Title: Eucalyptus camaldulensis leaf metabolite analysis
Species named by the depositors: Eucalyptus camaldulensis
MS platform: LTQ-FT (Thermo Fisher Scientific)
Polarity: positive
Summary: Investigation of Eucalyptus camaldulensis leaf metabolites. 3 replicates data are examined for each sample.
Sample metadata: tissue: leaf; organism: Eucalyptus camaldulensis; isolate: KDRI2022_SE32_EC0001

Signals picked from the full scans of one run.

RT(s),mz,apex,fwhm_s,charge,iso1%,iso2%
2246,621.293,2.6e4,7,-,-,-
2246,347.161,2.2e4,15,-,-,-
2248,311.149,7.0e4,11,-,-,-
2248,495.260,5.6e4,9,1,24,-
2248,841.375,5.2e4,7,-,-,-
2248,329.152,2.2e4,11,-,-,-
2248,271.188,1.3e4,50,-,-,-
2250,619.260,2.7e4,16,-,-,-
2252,701.243,4.5e4,6,-,-,-
2252,309.998,3.9e4,24,-,-,-
2252,687.270,3.7e4,8,-,-,-
2252,704.295,3.7e4,8,-,-,-
2252,497.185,3.3e4,6,-,-,-
2252,709.250,2.9e4,8,-,-,-
2252,633.266,2.8e4,10,-,-,-
2252,236.184,2.3e4,13,-,-,-
2252,532.312,1.5e4,16,-,-,-
2254,235.177,5.4e4,48,-,-,-
2254,378.025,3.2e4,16,-,-,-
2254,555.315,3.0e4,19,-,-,-
2254,641.243,2.6e4,6,-,-,-
2254,620.293,2.4e4,8,-,-,-
2254,636.287,2.2e4,9,-,-,-
2254,507.353,1.5e4,22,-,-,-
2254,550.360,1.5e4,16,-,-,-
2254,309.990,1.1e4,19,-,-,-
2256,609.271,2.3e4,18,-,-,-
2256,378.031,2.1e4,27,-,-,-
2258,656.329,5.5e4,9,-,-,-
2258,610.298,1.1e4,9,-,-,-
2258,640.304,1.1e4,11,-,-,-
2260,609.256,3.7e4,47,1,50,-
2260,810.401,2.4e4,15,2,87,-
2260,764.409,2.0e4,9,-,-,-
2260,539.250,1.8e4,16,-,-,-
2260,611.289,1.7e4,66,-,-,-
2260,565.229,1.1e4,13,-,-,-
2262,692.387,5.8e4,7,-,-,-
2262,637.191,5.3e4,9,-,-,-
2262,697.342,4.9e4,7,-,-,-
2262,309.998,4.4e4,11,-,-,-
2262,550.238,4.3e4,9,-,-,-
2262,639.339,4.2e4,9,-,-,-
2262,632.329,1.8e4,34,-,-,-
2262,843.457,1.3e4,83,-,-,-
2265,347.170,4.1e4,18,-,-,-
2265,516.299,3.5e4,12,-,-,-
2265,729.369,2.6e4,9,-,-,-
2265,615.198,2.3e4,13,-,-,-
2265,561.234,2.0e4,12,-,-,-
2267,506.297,1.8e4,10,-,-,-
2267,758.325,1.7e4,19,-,-,-
2270,547.218,7.2e4,12,-,-,-
2270,744.309,5.5e4,18,-,-,-
2270,511.218,4.5e4,7,-,-,-
2270,487.291,3.8e4,13,-,-,-
2270,538.266,3.6e4,12,-,-,-
2270,633.265,2.1e4,14,-,-,-
2270,709.272,1.5e4,38,-,-,-
2270,504.300,1.2e4,9,-,-,-
2272,637.284,5.8e4,34,1,32,-
2272,659.273,4.6e4,16,-,-,-
2274,420.296,4.5e4,8,-,-,-
2274,615.302,1.6e4,10,-,-,-
2274,701.244,1.1e4,10,-,-,-
2276,764.409,1.6e4,18,-,-,-
2276,723.287,1.6e4,17,-,-,-
2276,769.365,1.4e4,10,-,-,-
2276,679.259,1.1e4,8,-,-,-
2278,333.131,2.5e4,9,-,-,-
2280,385.150,7.4e4,11,1,14,-
2280,223.097,1.7e4,9,-,-,-
2280,385.139,1.4e4,9,-,-,-
2282,540.613,1.6e4,15,-,-,-
2284,710.434,1.3e4,9,-,-,-
2286,497.239,5.3e4,8,-,-,-
2286,376.030,2.8e4,11,-,-,-
2286,553.229,2.4e4,11,-,-,-
2286,570.255,2.4e4,11,-,-,-
2286,528.318,2.0e4,8,-,-,-
2286,575.211,1.9e4,9,-,-,-
2286,609.272,1.9e4,13,1,46,-
2286,585.365,1.6e4,8,-,-,-
2286,479.228,1.5e4,8,-,-,-
2287,309.998,4.4e4,50,-,-,-
2287,377.042,4.1e4,60,-,-,-
2287,533.273,2.3e4,8,-,-,-
2287,1102.704,1.5e4,89,-,-,-
2287,307.996,1.3e4,13,-,-,-
2287,811.923,1.2e4,36,-,-,-
2287,249.206,1.1e4,28,-,-,-
2290,602.392,7.0e4,12,1,40,-
2290,607.347,4.7e4,11,1,31,-
2290,623.306,4.5e4,11,1,21,-
2290,795.311,2.2e4,9,-,-,-
2290,311.995,2.1e4,152,-,-,-
2290,474.152,1.9e4,8,-,-,-
2290,843.403,1.7e4,14,-,-,-
2290,625.277,1.3e4,9,-,-,-
2290,601.324,1.3e4,12,-,-,-
2292,521.228,1.1e4,9,-,-,-
2293,1129.485,5.1e4,9,1,48,-
2293,543.164,3.5e4,10,1,21,-
2293,1058.431,3.2e4,6,-,-,-
2293,543.196,2.4e4,9,-,-,-
2293,311.150,1.7e4,29,-,-,-
2295,605.157,4.2e4,9,-,-,-
2295,656.330,2.6e4,23,-,-,-
2295,1079.352,1.8e4,6,-,-,-
2295,535.206,1.7e4,18,-,-,-
2295,558.293,1.3e4,10,-,-,-
2295,625.252,1.1e4,12,-,-,-
2296,1055.418,4.5e4,8,1,56,-
2296,655.335,3.6e4,8,-,-,-
2296,713.302,3.3e4,8,1,48,-
2296,709.286,2.6e4,10,1,54,-
2296,673.345,2.3e4,8,-,-,-
2296,713.322,2.2e4,8,-,-,-
2296,708.346,2.2e4,8,1,39,-
2296,535.210,1.8e4,10,-,-,-
2296,669.293,1.8e4,8,-,-,-
2296,1077.399,1.5e4,10,-,-,-
2296,359.748,1.3e4,30,-,-,-
2296,539.538,1.1e4,8,-,-,-
2298,704.330,3.3e4,10,1,40,-
2298,661.285,3.1e4,10,1,36,-
2298,517.208,3.1e4,20,1,33,-
2298,1193.412,2.3e4,7,-,-,-
2300,535.198,7.3e4,12,1,25,7
2300,740.409,4.2e4,10,1,46,-
2300,557.200,3.9e4,10,-,-,-
2300,673.183,3.4e4,10,1,41,-
2300,568.312,2.4e4,16,-,-,-
2300,625.361,1.9e4,9,-,-,-
2300,740.370,1.1e4,10,-,-,-
2301,745.363,4.8e4,9,1,43,-
2301,535.252,4.4e4,11,1,32,-
2301,573.268,2.6e4,16,-,-,-
2301,569.316,1.6e4,13,-,-,-
2301,551.296,1.6e4,15,-,-,-
2301,585.364,1.5e4,7,-,-,-
2301,551.265,1.3e4,16,1,45,-
2301,745.323,1.3e4,16,-,-,-
2301,673.230,1.3e4,7,-,-,-
2303,237.112,3.8e4,8,-,-,-
2303,631.176,2.7e4,9,-,-,-
2303,635.268,2.2e4,11,-,-,-
2303,781.293,2.1e4,10,1,44,-
2303,541.266,1.1e4,24,-,-,-
2305,581.260,1.7e4,8,-,-,-
2305,397.149,1.2e4,11,-,-,-
2307,675.304,1.9e4,9,-,-,-
2309,661.284,2.9e4,9,-,-,-
2309,643.263,2.4e4,9,-,-,-
2311,609.219,2.4e4,8,-,-,-
2311,538.265,1.2e4,15,-,-,-
2313,1013.367,1.3e4,11,-,-,-
2314,235.177,5.7e4,50,-,-,-
2314,563.177,3.7e4,9,-,-,-
2314,563.270,1.5e4,7,-,-,-
2314,281.623,1.2e4,9,-,-,-
2316,380.033,6.6e4,20,-,-,-
2316,643.278,5.9e4,7,1,33,-
2316,545.239,3.1e4,7,-,-,-
2316,1125.494,2.5e4,7,-,-,-
2317,457.207,5.5e4,9,-,-,-
2317,479.173,3.8e4,10,1,24,-
2317,935.391,2.9e4,6,1,52,-
2317,295.154,2.6e4,10,-,-,-
2317,474.218,2.2e4,9,-,-,-
2317,619.295,1.4e4,9,-,-,-
2317,359.755,1.1e4,30,-,-,-
2318,609.271,1.9e4,51,-,-,-
2321,854.440,3.8e4,14,1,54,-
2321,859.396,2.9e4,14,1,49,-
2321,819.404,1.3e4,13,-,-,-
2321,801.393,1.2e4,9,-,-,-
2321,854.391,1.1e4,17,-,-,-
2321,639.338,1.1e4,9,-,-,-
2323,309.998,3.8e4,13,-,-,-
2323,733.309,2.4e4,9,-,-,-
2323,756.403,2.3e4,14,-,-,-
2323,633.293,2.0e4,11,-,-,-
2323,761.359,1.8e4,14,-,-,-
2323,877.299,1.6e4,8,-,-,-
2323,585.197,1.5e4,9,-,-,-
2323,877.333,1.5e4,9,-,-,-
2323,695.327,1.3e4,23,-,-,-
2323,565.265,1.2e4,9,-,-,-
2323,615.376,1.1e4,23,-,-,-
2325,877.351,6.4e4,9,1,36,-
2325,645.293,4.5e4,9,1,44,-
2325,895.362,3.4e4,9,-,-,-
2325,810.903,2.7e4,24,-,-,-
2325,643.371,2.3e4,14,-,-,-
2325,917.345,1.3e4,8,-,-,-
2327,623.305,7.0e4,24,1,26,-
2327,499.290,3.2e4,10,-,-,-
2327,513.173,1.5e4,8,-,-,-
2329,591.279,5.8e4,11,1,20,-
2329,671.329,4.3e4,10,-,-,-
2329,724.341,3.3e4,9,1,29,-
2329,729.296,2.7e4,10,1,42,-
2329,724.365,1.7e4,12,-,-,-
2329,729.319,1.6e4,12,-,-,-
2329,508.219,1.4e4,9,-,-,-
2329,329.160,1.2e4,25,-,-,-
2331,586.323,3.7e4,11,-,-,-
2331,715.261,3.1e4,10,1,41,-
2331,808.470,1.6e4,12,-,-,-
2331,690.371,1.6e4,8,-,-,-
2333,631.277,7.2e4,18,1,29,-
2333,601.323,4.7e4,21,1,30,-
2333,516.299,2.1e4,14,1,28,-
2333,643.262,2.0e4,21,1,47,-
2333,543.208,1.7e4,14,-,-,-
2333,481.280,1.5e4,9,-,-,-
2335,560.235,3.0e4,7,-,-,-
2335,668.329,2.8e4,9,-,-,-
2335,618.349,2.6e4,24,-,-,-
2335,651.302,2.4e4,9,-,-,-
2335,565.190,2.0e4,9,-,-,-
2335,237.185,1.8e4,9,-,-,-
2335,629.283,1.5e4,11,-,-,-
2335,673.284,1.4e4,9,-,-,-
2337,272.222,3.9e4,14,-,-,-
2337,318.204,2.9e4,7,-,-,-
2337,255.191,1.9e4,11,-,-,-
2337,378.119,1.2e4,7,-,-,-
2339,552.281,6.0e4,12,1,28,-
2339,277.172,2.8e4,14,-,-,-
2339,379.039,2.7e4,29,-,-,-
2339,557.237,2.4e4,12,-,-,-
2339,652.355,1.8e4,14,-,-,-
2339,531.377,1.5e4,11,-,-,-
2339,717.313,1.2e4,7,-,-,-
2341,277.178,7.0e4,10,1,30,-
2341,255.196,6.3e4,14,1,23,-
2341,376.028,3.5e4,130,1,13,90
2341,237.185,2.2e4,9,-,-,-
2341,621.255,1.2e4,10,-,-,-
2343,673.183,2.3e4,9,-,-,-
2343,517.208,1.4e4,17,-,-,-
2345,1013.368,2.0e4,10,-,-,-
2347,573.232,5.4e4,9,-,-,-
2347,568.276,3.6e4,7,-,-,-
2347,810.402,2.8e4,167,-,-,-
2349,761.359,1.6e4,16,-,-,-
2350,646.286,2.2e4,8,-,-,-
2350,667.244,1.7e4,13,-,-,-
2350,535.228,1.5e4,17,-,-,-
2350,667.292,1.2e4,5,-,-,-
2352,811.421,5.1e4,22,-,-,-
2352,560.235,3.5e4,9,-,-,-
2352,687.230,3.2e4,13,1,52,-
2352,378.025,2.9e4,17,-,-,-
2352,557.200,2.9e4,11,-,-,-
2352,565.190,2.8e4,9,-,-,-
2352,535.198,2.0e4,17,-,-,-
2352,307.994,1.8e4,80,-,-,-
2352,602.391,1.4e4,10,-,-,-
2354,810.372,3.1e4,178,-,-,-
2354,829.422,1.7e4,15,1,50,-
2354,439.358,1.3e4,37,-,-,-
2354,1126.691,1.1e4,164,-,-,-
2356,824.466,1.6e4,17,-,-,-
2356,271.188,1.5e4,8,-,-,-
2360,629.392,3.3e4,14,-,-,-
2360,624.308,1.3e4,17,-,-,-
2362,530.333,2.4e4,14,-,-,-
2362,551.286,1.5e4,18,-,-,-
2363,309.999,4.4e4,12,-,-,-
2363,706.366,3.4e4,16,1,32,-
2363,535.289,3.2e4,10,-,-,-
2363,540.613,2.7e4,81,-,-,-
2363,711.321,2.3e4,24,1,46,-
2363,568.313,1.4e4,18,-,-,-
2365,621.289,1.9e4,23,-,-,-
2368,387.217,1.8e4,12,-,-,-
2369,667.331,2.8e4,12,1,35,-
2369,662.376,2.3e4,10,-,-,-
2369,549.213,1.9e4,10,-,-,-
2369,571.215,1.5e4,10,-,-,-
2369,597.255,1.1e4,14,-,-,-
2371,563.249,5.5e4,10,1,23,-
2371,357.134,1.3e4,8,-,-,-
2371,1124.598,1.3e4,170,-,-,-
2374,379.039,2.6e4,22,1,16,-
2376,380.033,7.3e4,140,-,-,-
2376,1194.588,3.5e4,10,1,50,15
2376,539.250,3.3e4,10,1,34,-
2376,609.272,2.1e4,35,-,-,-
2376,610.259,1.9e4,173,-,-,-
2376,699.358,1.1e4,12,1,26,-
2378,378.025,2.7e4,18,-,-,-
2378,469.354,1.9e4,77,1,38,-
2378,251.128,1.3e4,8,-,-,-
2378,811.404,1.1e4,48,-,-,-
2380,539.606,1.1e4,12,-,-,-
2382,629.392,6.1e4,10,1,39,-
2382,643.278,2.1e4,12,1,40,-
2384,673.289,1.9e4,6,-,-,-
2384,610.350,1.4e4,10,-,-,-
2384,271.188,1.1e4,31,-,-,-
2386,378.025,2.8e4,9,-,-,-
2386,591.279,1.5e4,11,-,-,-
2386,821.409,1.1e4,31,-,-,-
2390,675.303,1.5e4,10,-,-,-
2392,621.289,3.4e4,25,1,28,-
2392,811.922,1.5e4,95,-,-,-
2392,551.250,1.3e4,32,-,-,-
2392,521.273,1.1e4,17,-,-,-
2394,376.028,3.1e4,69,-,-,-
2394,1210.581,2.3e4,9,1,64,-
2396,565.265,5.5e4,11,1,23,-
2396,587.247,2.2e4,22,-,-,-
2396,582.292,1.1e4,11,-,-,-
2399,1194.587,3.3e4,13,1,64,-
2399,895.363,3.3e4,11,1,45,-
2399,733.309,3.1e4,8,-,-,-
2399,917.344,2.2e4,10,1,56,-
2399,235.183,2.1e4,15,-,-,-
2399,952.514,1.2e4,18,-,-,-
2401,877.352,4.7e4,11,1,43,-
2401,563.250,3.3e4,13,-,-,-
2401,378.025,2.7e4,32,-,-,-
2401,378.031,1.7e4,39,-,-,-
2401,675.268,1.6e4,13,-,-,-
2401,877.299,1.3e4,11,-,-,-
2401,683.326,1.1e4,10,-,-,-
2409,236.185,2.3e4,9,-,-,-
2410,506.333,2.3e4,9,-,-,-
2410,489.307,1.9e4,11,-,-,-
2410,671.257,1.1e4,9,-,-,-
2412,643.249,4.0e4,9,1,29,8
2412,665.260,3.1e4,11,1,27,-
2412,575.272,1.3e4,7,-,-,-
2414,681.347,3.5e4,15,1,35,-
2414,1210.582,2.9e4,9,1,52,19
2414,676.392,2.2e4,15,1,43,-
2414,623.344,1.5e4,20,1,35,-
2414,309.991,1.1e4,230,-,-,-
2416,379.039,2.3e4,12,-,-,-
2416,1123.724,1.1e4,85,-,-,-
2418,571.216,2.5e4,10,-,-,-
2420,968.509,1.7e4,16,1,55,-
2420,973.465,1.2e4,13,1,58,-
2424,236.185,2.3e4,11,-,-,-
2424,1192.572,2.0e4,19,-,-,-
2424,713.374,1.5e4,23,-,-,-
2427,1017.511,5.3e4,14,1,57,19
2427,1034.538,4.2e4,16,1,61,-
2427,1039.494,2.8e4,14,1,39,-
2427,1055.458,1.7e4,14,1,71,-
2427,1016.514,1.2e4,18,-,-,-
2427,823.454,1.1e4,25,-,-,-
2427,1033.541,1.1e4,11,-,-,-
2429,563.250,7.5e4,11,-,-,-
2429,311.995,2.0e4,52,-,-,-
2429,469.354,1.6e4,46,-,-,-
2429,457.368,1.4e4,45,-,-,-
2429,455.280,1.2e4,90,-,-,-
2431,553.266,4.4e4,11,1,26,-
2431,236.184,2.7e4,30,-,-,-
2431,827.406,2.4e4,21,1,46,-
2431,567.281,1.5e4,15,-,-,-
2434,822.451,2.7e4,23,-,-,-
2434,378.025,2.7e4,17,-,-,-
2434,565.265,2.7e4,12,1,26,-
2434,609.295,2.6e4,177,-,-,-
2434,1123.595,1.9e4,167,-,-,-
2434,380.022,1.4e4,177,-,-,-
2434,587.247,1.3e4,8,-,-,-
2434,1123.648,1.2e4,194,-,-,-
2436,611.288,1.9e4,170,-,-,-
2436,811.404,1.1e4,22,-,-,-
2439,540.948,1.7e4,133,-,-,-
2441,629.392,4.7e4,22,1,55,-
2441,693.348,1.2e4,11,-,-,-
2443,378.025,2.9e4,17,-,-,-
2443,641.261,1.2e4,8,-,-,-
2445,549.234,1.1e4,9,-,-,-
2449,329.142,6.4e4,15,-,-,-
2449,697.308,1.2e4,19,1,72,-
2451,697.342,6.5e4,20,1,47,8
2451,692.387,5.4e4,20,1,41,11
2451,639.338,2.0e4,19,1,30,-
2451,657.349,1.7e4,17,1,54,-
2451,692.354,1.5e4,15,1,37,-
2453,729.277,4.5e4,9,1,47,-
2453,751.259,1.7e4,9,-,-,-
2455,629.272,2.5e4,16,1,40,-
2455,610.349,1.2e4,11,-,-,-
2455,729.240,1.2e4,11,-,-,-
2456,329.134,2.5e4,7,-,-,-
2458,565.265,3.4e4,9,1,24,-
2458,587.248,2.1e4,9,-,-,-
2458,519.187,1.3e4,11,-,-,-
2458,251.091,1.1e4,11,-,-,-
2461,551.250,3.3e4,16,1,32,-
